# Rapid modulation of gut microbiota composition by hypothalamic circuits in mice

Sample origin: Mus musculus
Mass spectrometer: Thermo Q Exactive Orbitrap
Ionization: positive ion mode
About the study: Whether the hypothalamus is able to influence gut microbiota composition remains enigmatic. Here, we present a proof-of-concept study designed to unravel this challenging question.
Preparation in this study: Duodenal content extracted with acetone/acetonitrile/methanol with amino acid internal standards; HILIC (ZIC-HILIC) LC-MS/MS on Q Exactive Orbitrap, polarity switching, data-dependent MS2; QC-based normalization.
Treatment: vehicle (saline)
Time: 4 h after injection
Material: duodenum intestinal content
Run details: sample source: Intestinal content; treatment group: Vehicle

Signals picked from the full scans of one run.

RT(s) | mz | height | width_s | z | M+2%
1412 | 116.0707 | 1.4e6 | 19 | - | -
1415 | 76.0394 | 9.1e5 | 32 | 1 | -
1415 | 75.0918 | 5.5e5 | 29 | - | -
1415 | 493.2930 | 3.7e4 | 29 | - | -
1418 | 135.0029 | 8.3e4 | 100 | - | -
1421 | 110.0601 | 1.0e5 | 125 | - | -
1421 | 254.6531 | 7.9e4 | 39 | - | -
1421 | 238.0991 | 6.0e4 | 571 | - | -
1425 | 228.0075 | 6.6e4 | 48 | - | -
1425 | 203.9712 | 6.5e4 | 45 | - | -
1428 | 226.0121 | 1.7e5 | 45 | - | -
1431 | 184.9856 | 4.9e5 | 52 | 1 | 38
1431 | 102.0550 | 3.0e5 | 225 | - | -
1431 | 199.0013 | 2.2e5 | 48 | - | -
1431 | 201.9757 | 1.7e5 | 55 | - | -
1431 | 181.0145 | 8.2e4 | 65 | - | -
1431 | 243.0022 | 7.0e4 | 84 | - | -
1431 | 217.9796 | 3.6e4 | 52 | - | -
1434 | 200.9968 | 8.9e4 | 45 | - | -
1434 | 114.0348 | 5.3e4 | 42 | - | -
1434 | 215.9838 | 5.0e4 | 45 | - | -
1437 | 60.0811 | 2.2e5 | 48 | - | -
1437 | 139.9879 | 2.0e5 | 48 | - | -
1437 | 141.9834 | 7.0e4 | 55 | - | -
1437 | 211.9464 | 4.6e4 | 35 | - | -
1437 | 183.0100 | 4.1e4 | 97 | - | -
1437 | 188.9786 | 3.9e4 | 26 | - | -
1447 | 76.0394 | 1.5e6 | 42 | - | -
1450 | 72.0809 | 3.8e5 | 32 | - | -
1450 | 60.0811 | 2.2e5 | 13 | - | -
1454 | 83.0409 | 7.8e4 | 45 | - | -
1454 | 278.6943 | 5.4e4 | 42 | - | -
1470 | 79.9898 | 5.1e5 | 19 | - | -
1476 | 122.0845 | 1.1e6 | 16 | - | -
1476 | 124.1001 | 3.9e5 | 16 | - | -
1476 | 94.0621 | 2.5e5 | 13 | - | -
1476 | 150.0765 | 1.2e5 | 16 | - | -
1476 | 79.0431 | 1.1e5 | 13 | - | -
1476 | 117.0659 | 8.0e4 | 16 | - | -
1476 | 138.1158 | 7.5e4 | 23 | - | -
